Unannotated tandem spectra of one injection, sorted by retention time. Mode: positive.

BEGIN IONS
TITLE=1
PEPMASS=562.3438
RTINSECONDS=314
133.080 776
177.107 999
195.118 619
239.145 786
243.119 592
283.172 688
287.146 622
327.199 577
331.173 496
371.226 522
END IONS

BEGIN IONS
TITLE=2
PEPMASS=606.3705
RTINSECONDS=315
133.080 753
177.107 999
239.145 735
243.119 497
283.173 734
287.146 593
327.200 572
331.173 503
371.226 449
415.253 437
END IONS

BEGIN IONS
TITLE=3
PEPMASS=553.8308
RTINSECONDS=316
133.080 812
177.107 999
195.118 452
213.119 386
221.134 360
239.145 642
283.172 457
287.146 530
327.199 400
371.227 446
END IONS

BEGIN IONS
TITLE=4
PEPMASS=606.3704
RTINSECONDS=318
133.080 750
177.107 999
195.118 452
239.145 652
243.119 486
283.172 614
287.146 579
327.199 441
331.173 470
589.344 503
END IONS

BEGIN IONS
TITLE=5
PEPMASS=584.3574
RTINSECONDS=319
133.080 791
177.107 999
195.118 407
239.145 699
243.119 441
283.172 621
287.146 488
327.199 453
331.173 423
371.226 469
END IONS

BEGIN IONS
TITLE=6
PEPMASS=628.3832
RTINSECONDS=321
133.080 759
177.107 999
239.145 688
243.119 416
283.173 636
287.146 534
327.199 518
331.173 461
371.226 455
611.358 383
END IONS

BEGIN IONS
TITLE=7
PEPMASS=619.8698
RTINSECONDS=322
133.080 749
177.107 999
221.134 381
239.145 629
243.119 511
283.172 612
287.147 497
327.199 453
331.173 440
415.253 381
END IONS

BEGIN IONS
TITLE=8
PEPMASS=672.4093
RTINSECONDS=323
133.080 702
177.107 999
221.134 360
239.145 518
283.173 570
287.146 422
327.200 475
331.173 336
371.226 371
375.200 358
END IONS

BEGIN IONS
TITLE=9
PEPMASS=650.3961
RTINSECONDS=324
133.080 788
177.107 999
221.134 368
239.145 571
243.119 385
283.173 590
287.146 433
327.199 485
331.173 385
371.227 401
END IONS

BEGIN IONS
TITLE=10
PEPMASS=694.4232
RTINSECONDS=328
133.080 760
177.107 999
221.134 418
239.145 513
283.172 583
287.146 388
327.199 532
331.173 384
371.226 405
375.200 373
END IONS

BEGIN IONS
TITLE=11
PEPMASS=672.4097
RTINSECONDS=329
133.080 682
177.107 999
221.134 294
239.145 474
283.172 438
287.146 319
327.199 427
331.173 312
371.227 399
415.254 336
END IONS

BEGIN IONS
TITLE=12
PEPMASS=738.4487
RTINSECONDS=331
133.080 741
177.107 999
221.134 470
239.145 435
283.173 488
287.146 374
327.199 486
371.226 384
375.200 321
415.253 340
END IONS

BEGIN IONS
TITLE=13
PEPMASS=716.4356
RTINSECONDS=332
133.080 722
177.107 999
221.134 437
239.146 311
283.172 539
287.147 284
327.200 482
371.226 426
375.200 273
415.253 368
END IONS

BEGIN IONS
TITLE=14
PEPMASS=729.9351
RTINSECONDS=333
133.080 931
177.107 999
221.134 518
239.145 494
243.119 330
283.172 523
327.199 571
331.174 337
371.226 562
415.253 379
END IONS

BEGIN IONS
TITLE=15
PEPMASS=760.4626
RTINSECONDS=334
133.080 635
177.107 999
221.134 405
239.145 371
283.172 485
287.146 321
327.199 446
331.173 271
371.227 278
415.253 302
END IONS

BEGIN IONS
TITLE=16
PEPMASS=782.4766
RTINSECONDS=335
133.080 562
177.107 999
221.134 327
239.145 263
265.162 240
283.171 377
327.199 379
371.226 303
415.254 228
419.227 227
END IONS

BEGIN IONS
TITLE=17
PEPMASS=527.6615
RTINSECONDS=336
133.080 539
177.107 999
195.117 350
221.134 594
239.145 518
283.173 370
327.200 364
371.226 489
415.252 373
459.279 401
END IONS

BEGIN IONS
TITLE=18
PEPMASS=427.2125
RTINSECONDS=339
131.075 219
173.086 999
267.130 248
285.141 919
286.145 158
310.155 169
379.185 164
397.197 137
398.196 106
424.206 98
END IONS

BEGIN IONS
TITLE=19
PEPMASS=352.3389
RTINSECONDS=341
120.075 229
134.090 165
144.075 282
158.111 186
162.085 999
163.089 215
174.051 149
192.097 956
199.184 157
243.108 245
END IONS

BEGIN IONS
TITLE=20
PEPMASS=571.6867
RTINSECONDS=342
133.080 590
177.107 999
265.161 620
299.157 809
317.168 730
371.225 543
551.309 770
554.661 561
568.333 663
569.281 492
END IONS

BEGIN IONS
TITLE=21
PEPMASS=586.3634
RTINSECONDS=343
133.079 714
177.107 999
213.119 561
283.172 387
285.143 576
303.153 786
327.200 515
415.254 578
475.241 507
567.330 417
END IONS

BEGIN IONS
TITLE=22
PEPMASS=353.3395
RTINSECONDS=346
120.075 999
127.087 194
154.117 260
166.081 479
192.098 268
220.068 138
222.085 245
226.103 178
244.092 139
266.079 158
END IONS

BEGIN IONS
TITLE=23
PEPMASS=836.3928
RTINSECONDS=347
213.118 632
267.132 360
269.146 269
285.144 385
310.170 234
397.197 999
398.200 234
492.232 232
553.288 198
682.339 205
END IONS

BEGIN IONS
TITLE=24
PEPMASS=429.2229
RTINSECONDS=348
127.069 682
131.075 999
154.116 444
173.086 624
239.135 347
251.133 334
267.132 336
273.121 684
285.143 382
338.242 512
END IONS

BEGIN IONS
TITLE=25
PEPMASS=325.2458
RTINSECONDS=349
154.117 999
155.121 210
171.144 484
179.077 239
180.939 435
194.075 277
198.950 400
204.005 242
239.168 225
279.090 731
END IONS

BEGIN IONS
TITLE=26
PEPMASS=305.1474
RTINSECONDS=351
120.076 241
130.059 376
131.078 493
132.039 287
157.069 351
158.055 999
175.081 210
198.123 456
204.932 225
303.277 253
END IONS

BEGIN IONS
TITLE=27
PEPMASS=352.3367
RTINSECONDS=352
185.164 54
213.199 53
241.231 55
259.241 53
309.293 67
311.311 999
312.313 220
329.321 879
330.324 250
352.337 445
END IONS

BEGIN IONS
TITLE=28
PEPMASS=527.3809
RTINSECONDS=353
152.065 212
154.118 224
171.144 999
229.151 292
257.145 204
276.098 194
297.215 421
364.078 247
365.212 200
379.222 325
END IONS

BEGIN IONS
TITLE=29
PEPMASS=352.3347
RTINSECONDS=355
156.097 318
162.086 999
171.148 303
182.148 619
195.110 277
227.196 474
235.996 513
236.903 355
237.117 471
307.163 322
END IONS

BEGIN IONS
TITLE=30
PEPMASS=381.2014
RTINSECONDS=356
152.064 677
195.144 999
207.074 514
222.109 631
233.125 387
244.875 451
260.898 500
275.137 403
275.174 454
381.197 363
END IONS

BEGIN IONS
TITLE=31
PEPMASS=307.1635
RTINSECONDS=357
158.055 172
166.081 208
175.082 149
219.072 999
220.076 144
275.196 131
287.139 146
292.100 139
304.130 230
305.255 146
END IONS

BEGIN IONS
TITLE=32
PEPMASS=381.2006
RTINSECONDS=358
176.102 310
194.112 300
275.137 541
277.116 384
305.184 319
333.179 624
335.195 496
353.204 357
363.191 999
381.202 452
END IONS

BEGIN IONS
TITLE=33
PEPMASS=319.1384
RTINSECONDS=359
160.045 999
161.049 141
178.056 318
187.056 108
188.041 298
206.051 225
219.170 199
255.123 82
256.261 107
273.132 184
END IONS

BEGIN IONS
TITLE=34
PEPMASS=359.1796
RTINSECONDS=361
168.096 326
170.113 168
182.076 189
186.085 146
196.092 999
197.096 181
199.105 144
214.103 376
235.998 176
258.917 184
END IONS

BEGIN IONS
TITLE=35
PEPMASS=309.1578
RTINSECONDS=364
130.058 36
132.038 64
157.070 79
158.054 90
194.078 63
195.087 379
196.091 47
207.087 119
221.103 140
309.158 999
END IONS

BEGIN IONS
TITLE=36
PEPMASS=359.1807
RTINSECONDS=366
170.112 999
173.087 198
187.092 189
187.140 263
200.160 313
215.125 342
296.220 271
313.246 365
324.287 211
327.179 283
END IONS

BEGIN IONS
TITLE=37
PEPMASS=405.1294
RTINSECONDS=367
170.111 586
172.128 471
191.097 629
195.118 517
219.170 772
222.142 694
234.142 965
351.196 999
357.238 484
403.185 524
END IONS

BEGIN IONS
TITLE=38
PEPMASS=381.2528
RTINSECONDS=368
176.102 72
190.082 999
190.154 585
191.085 110
191.157 129
234.146 68
279.159 63
308.199 363
309.204 50
336.195 122
END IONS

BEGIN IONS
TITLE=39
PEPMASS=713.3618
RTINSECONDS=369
127.069 468
173.087 818
193.049 340
213.120 322
285.142 764
317.168 281
352.245 396
411.212 999
412.216 315
451.185 290
END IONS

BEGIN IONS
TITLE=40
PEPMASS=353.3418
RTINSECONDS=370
164.102 359
165.123 340
201.988 313
219.170 999
228.199 327
237.157 389
246.142 313
248.167 366
266.081 333
267.204 317
END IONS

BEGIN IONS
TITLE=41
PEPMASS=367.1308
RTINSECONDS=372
160.037 701
182.149 329
199.176 108
200.032 123
202.028 429
203.077 181
217.060 999
218.062 102
220.039 385
234.053 155
END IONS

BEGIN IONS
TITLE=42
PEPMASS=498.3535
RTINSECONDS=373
154.117 668
155.101 103
155.120 92
157.128 230
171.144 999
172.146 115
307.234 251
309.215 294
311.232 130
327.225 163
END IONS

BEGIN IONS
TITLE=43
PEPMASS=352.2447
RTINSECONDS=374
171.150 65
185.167 58
241.231 59
309.295 62
311.311 999
312.313 235
329.322 974
330.325 233
350.229 59
352.245 295
END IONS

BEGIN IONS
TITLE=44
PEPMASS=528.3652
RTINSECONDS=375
154.117 546
170.111 72
171.144 999
172.129 104
172.148 89
234.144 99
305.218 153
323.231 416
341.242 394
342.244 111
END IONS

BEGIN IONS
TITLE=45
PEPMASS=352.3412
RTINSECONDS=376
137.089 118
169.013 139
188.066 140
203.139 259
219.170 999
220.175 197
228.199 143
263.137 117
295.269 131
350.229 137
END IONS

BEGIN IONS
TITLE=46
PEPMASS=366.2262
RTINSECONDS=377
167.078 86
187.090 82
194.111 119
195.096 104
203.078 125
215.123 207
217.060 82
219.170 999
220.174 220
225.193 137
END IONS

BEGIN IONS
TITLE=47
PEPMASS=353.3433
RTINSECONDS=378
160.037 801
171.146 178
176.066 999
186.985 196
210.078 190
219.171 279
224.103 208
227.195 187
254.863 205
337.245 195
END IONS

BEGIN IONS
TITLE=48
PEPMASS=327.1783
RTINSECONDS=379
170.111 228
188.087 999
259.127 344
275.196 270
285.277 399
294.241 269
312.216 366
325.135 255
325.290 337
327.176 281
END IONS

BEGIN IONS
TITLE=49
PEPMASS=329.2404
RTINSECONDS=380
155.103 450
172.128 566
275.197 820
277.213 525
285.276 892
286.279 544
291.192 602
293.209 759
294.238 554
327.180 999
END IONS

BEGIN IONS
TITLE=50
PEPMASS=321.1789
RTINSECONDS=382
120.076 999
121.078 232
154.116 83
162.086 402
163.089 52
188.086 56
196.971 88
219.169 294
220.173 63
279.089 136
END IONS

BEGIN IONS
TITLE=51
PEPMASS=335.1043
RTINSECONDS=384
152.101 253
154.997 405
166.896 999
168.892 678
174.017 232
176.065 335
184.908 510
186.085 247
211.139 275
219.169 372
END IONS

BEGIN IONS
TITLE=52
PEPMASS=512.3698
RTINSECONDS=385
154.117 555
171.144 999
172.148 95
215.974 61
305.218 82
308.219 59
323.232 187
325.247 150
341.241 124
387.163 87
END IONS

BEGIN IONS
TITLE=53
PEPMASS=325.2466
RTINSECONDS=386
131.080 798
133.094 970
151.106 752
155.101 930
159.113 959
198.949 723
201.042 999
231.057 970
282.149 758
293.209 712
END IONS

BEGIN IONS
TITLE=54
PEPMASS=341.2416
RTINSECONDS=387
132.935 153
154.118 169
155.101 266
158.925 145
172.129 184
176.924 542
194.936 542
204.932 999
217.952 312
219.170 139
END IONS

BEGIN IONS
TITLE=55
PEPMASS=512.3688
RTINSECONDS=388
154.117 426
155.121 56
171.144 999
172.147 93
305.221 73
323.231 200
325.247 176
326.248 57
341.241 142
387.164 97
END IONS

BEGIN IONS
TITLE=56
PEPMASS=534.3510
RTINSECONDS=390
242.044 28
262.024 24
262.103 31
309.148 75
342.096 22
347.230 108
363.225 206
364.211 30
364.230 25
534.353 999
END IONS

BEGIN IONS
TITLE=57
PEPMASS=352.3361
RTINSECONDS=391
120.075 999
154.117 201
162.087 441
166.080 203
182.149 525
189.957 166
207.965 194
218.958 207
245.125 407
265.092 171
END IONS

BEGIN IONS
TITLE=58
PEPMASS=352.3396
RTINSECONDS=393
120.076 934
154.117 683
164.867 489
172.129 507
182.150 999
219.170 481
227.198 639
245.124 521
246.128 618
350.227 521
END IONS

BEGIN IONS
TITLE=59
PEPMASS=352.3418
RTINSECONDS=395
154.118 999
155.101 235
171.146 253
189.958 327
207.968 219
219.970 223
224.197 372
276.056 250
337.293 223
350.229 232
END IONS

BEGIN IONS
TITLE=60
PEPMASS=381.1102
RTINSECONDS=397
194.110 999
195.118 659
212.161 387
214.175 477
215.124 418
295.194 706
317.093 619
335.104 458
379.225 339
381.109 564
END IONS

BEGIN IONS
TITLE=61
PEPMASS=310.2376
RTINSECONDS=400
172.128 235
247.201 263
273.182 250
275.198 471
277.214 803
279.231 238
291.193 193
293.209 999
295.224 718
308.218 287
END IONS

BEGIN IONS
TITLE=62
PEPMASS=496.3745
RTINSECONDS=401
154.117 438
155.099 70
155.122 55
171.144 999
172.128 57
172.147 130
219.171 132
241.152 51
325.248 316
441.801 78
END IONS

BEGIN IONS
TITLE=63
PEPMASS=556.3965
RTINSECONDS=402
171.144 212
182.149 808
194.110 131
199.176 999
200.179 185
333.252 141
351.263 420
352.248 288
369.273 756
387.164 135
END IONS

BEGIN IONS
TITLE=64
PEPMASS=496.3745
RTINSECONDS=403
154.079 35
154.117 518
155.123 33
171.144 999
172.145 44
182.930 34
307.238 34
308.219 71
325.247 275
326.246 36
END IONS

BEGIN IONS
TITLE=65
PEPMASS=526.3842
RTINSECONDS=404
233.983 110
311.232 129
325.247 525
339.262 799
340.266 130
341.243 340
353.278 359
355.257 999
356.262 301
369.275 149
END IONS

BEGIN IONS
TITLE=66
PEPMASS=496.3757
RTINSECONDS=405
154.117 632
155.101 66
155.120 66
171.144 999
172.128 32
172.148 75
307.235 45
308.220 77
325.248 290
326.249 49
END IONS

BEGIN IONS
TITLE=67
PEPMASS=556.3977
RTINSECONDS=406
154.117 373
171.144 999
194.111 124
241.076 119
309.146 162
325.247 270
341.242 143
351.263 174
369.274 265
387.161 250
END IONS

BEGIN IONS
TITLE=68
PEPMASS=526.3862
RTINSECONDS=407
154.117 384
171.145 999
199.140 205
199.176 215
235.141 310
263.137 330
299.138 368
311.164 153
327.132 214
339.263 191
END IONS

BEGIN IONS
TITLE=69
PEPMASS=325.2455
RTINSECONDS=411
263.235 402
273.182 372
275.198 819
277.214 759
285.277 727
289.177 478
291.193 999
292.224 479
293.209 793
294.241 508
END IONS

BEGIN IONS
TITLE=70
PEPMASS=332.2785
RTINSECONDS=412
139.106 513
149.126 539
155.100 562
165.124 710
166.896 471
243.208 486
285.159 999
295.191 771
313.204 460
330.089 634
END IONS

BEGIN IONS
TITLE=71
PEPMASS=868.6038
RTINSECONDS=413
171.143 234
194.111 116
307.237 492
308.235 116
323.230 298
324.213 177
341.241 999
342.245 174
494.359 577
495.365 183
END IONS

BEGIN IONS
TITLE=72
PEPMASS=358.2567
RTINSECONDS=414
155.102 220
156.097 183
170.112 400
198.145 178
277.176 187
277.213 483
298.271 164
339.235 368
354.258 999
355.262 867
END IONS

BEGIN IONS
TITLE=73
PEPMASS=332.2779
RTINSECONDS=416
121.097 881
123.111 607
135.111 625
149.091 514
155.102 999
167.138 601
169.117 881
225.155 671
243.208 961
261.218 664
END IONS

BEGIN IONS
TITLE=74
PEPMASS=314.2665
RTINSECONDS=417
135.110 659
140.980 653
149.128 731
151.107 999
165.123 581
169.022 712
169.117 646
219.171 673
255.228 640
265.115 790
END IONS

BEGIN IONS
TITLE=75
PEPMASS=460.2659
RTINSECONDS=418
198.180 591
210.019 298
210.076 296
219.171 393
225.042 332
228.048 300
239.058 355
262.027 389
457.212 999
458.213 315
END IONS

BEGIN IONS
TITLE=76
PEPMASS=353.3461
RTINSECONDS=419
127.088 209
171.151 170
219.170 999
220.173 172
241.232 197
259.141 319
311.311 568
312.314 179
329.322 545
350.226 255
END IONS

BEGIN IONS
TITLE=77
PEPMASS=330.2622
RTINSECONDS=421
137.090 868
147.112 665
155.102 999
163.106 702
166.896 608
172.034 774
175.107 559
184.908 672
196.164 544
277.213 695
END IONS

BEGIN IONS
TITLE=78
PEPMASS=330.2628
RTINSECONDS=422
119.080 453
147.112 608
151.107 999
165.123 659
169.118 386
225.837 414
227.197 374
231.059 363
277.212 619
278.216 481
END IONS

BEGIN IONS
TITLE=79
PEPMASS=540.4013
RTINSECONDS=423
154.117 435
171.144 999
172.147 186
182.149 164
194.110 139
199.175 150
309.149 126
323.231 129
325.245 147
353.278 161
END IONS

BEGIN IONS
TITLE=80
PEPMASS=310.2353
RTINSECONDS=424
119.080 472
137.091 559
138.123 908
141.121 472
157.096 459
165.086 545
165.132 590
185.887 495
283.198 999
292.223 463
END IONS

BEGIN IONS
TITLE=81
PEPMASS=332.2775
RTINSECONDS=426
131.079 481
135.111 999
137.090 464
149.091 486
149.127 859
155.102 657
169.116 687
183.133 719
243.207 507
261.218 967
END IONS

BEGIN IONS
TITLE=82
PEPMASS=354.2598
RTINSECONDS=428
159.111 238
171.111 198
172.952 198
175.107 193
194.109 227
211.140 237
235.072 186
321.222 220
322.224 212
354.260 999
END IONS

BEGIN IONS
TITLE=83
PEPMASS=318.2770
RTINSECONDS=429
203.138 173
219.170 999
220.174 143
END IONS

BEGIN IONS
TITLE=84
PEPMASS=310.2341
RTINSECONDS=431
119.078 670
147.077 555
149.090 944
154.997 840
164.867 807
169.012 653
175.141 999
184.859 680
191.030 752
209.113 560
END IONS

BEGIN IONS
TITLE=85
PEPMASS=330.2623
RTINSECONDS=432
109.095 562
139.105 453
141.121 527
147.110 694
149.127 732
155.102 585
163.104 475
165.122 993
179.138 999
189.860 475
END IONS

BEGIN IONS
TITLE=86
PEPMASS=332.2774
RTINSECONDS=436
121.096 166
135.112 87
141.085 132
155.102 84
164.867 75
219.205 90
227.196 999
228.200 104
251.233 156
261.219 145
END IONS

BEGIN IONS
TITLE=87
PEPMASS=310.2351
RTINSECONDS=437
131.079 242
133.095 378
138.122 364
151.115 422
153.083 259
164.867 275
165.133 552
181.011 246
275.199 292
283.199 999
END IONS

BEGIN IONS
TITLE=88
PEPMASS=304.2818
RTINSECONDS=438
114.049 380
131.076 999
132.933 667
166.941 387
172.858 561
175.105 370
194.935 654
201.858 455
204.931 869
304.279 537
END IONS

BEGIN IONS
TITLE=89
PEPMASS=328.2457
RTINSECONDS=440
155.101 313
185.112 260
202.139 208
275.198 264
277.213 999
279.229 309
291.193 296
292.224 201
293.207 312
294.240 521
END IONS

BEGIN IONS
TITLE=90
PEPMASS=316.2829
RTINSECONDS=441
113.959 63
131.080 70
155.100 77
159.112 71
169.097 74
187.145 87
203.139 175
219.170 999
220.174 228
237.144 66
END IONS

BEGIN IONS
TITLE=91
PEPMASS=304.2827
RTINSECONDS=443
131.075 999
155.102 506
158.925 624
161.129 502
172.859 602
194.937 510
204.935 493
213.050 580
227.197 873
256.259 720
END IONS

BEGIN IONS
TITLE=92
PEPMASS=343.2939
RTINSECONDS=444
183.169 52
240.228 999
241.231 137
308.292 419
309.297 107
END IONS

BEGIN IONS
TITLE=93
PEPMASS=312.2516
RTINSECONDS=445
259.203 208
263.234 191
275.198 322
277.213 999
279.229 392
280.259 210
292.224 228
293.208 540
294.241 205
295.223 431
END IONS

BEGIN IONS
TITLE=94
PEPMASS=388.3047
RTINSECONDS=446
149.018 371
165.085 65
226.248 100
254.244 748
255.249 92
282.239 131
337.219 215
370.294 999
371.298 253
372.298 77
END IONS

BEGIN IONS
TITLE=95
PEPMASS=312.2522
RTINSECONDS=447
127.105 908
135.109 619
139.106 611
147.111 685
151.107 640
159.111 867
164.867 999
185.888 719
277.213 673
309.253 669
END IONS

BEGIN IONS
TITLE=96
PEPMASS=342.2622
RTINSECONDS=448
121.095 51
151.105 94
153.122 83
155.101 127
163.107 49
173.127 50
194.936 79
240.228 999
241.233 122
308.292 162
END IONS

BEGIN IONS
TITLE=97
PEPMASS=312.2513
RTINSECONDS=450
119.079 675
133.094 466
149.125 528
151.106 899
155.102 486
159.112 458
164.867 745
165.121 999
256.260 704
277.214 644
END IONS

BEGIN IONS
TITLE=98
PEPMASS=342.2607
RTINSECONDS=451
121.095 93
135.076 84
155.101 147
169.115 92
204.932 128
240.228 999
241.231 180
243.208 94
261.220 82
308.292 141
END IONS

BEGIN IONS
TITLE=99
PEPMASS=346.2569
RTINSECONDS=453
137.090 157
155.101 92
165.084 126
169.116 92
172.127 100
204.931 96
240.228 999
241.232 159
243.205 109
308.289 106
END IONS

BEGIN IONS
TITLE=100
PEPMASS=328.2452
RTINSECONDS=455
155.101 614
158.112 251
169.117 268
172.128 999
202.139 318
275.198 433
277.214 592
292.225 228
293.209 371
294.240 453
END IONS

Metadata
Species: Aspergillus nidulans
Mass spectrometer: impact II
Run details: strain: FGSC A4; medium: EG:JM; method: Bruker impact II
Project: Aspergillus nidulans FGSC A4 in different media
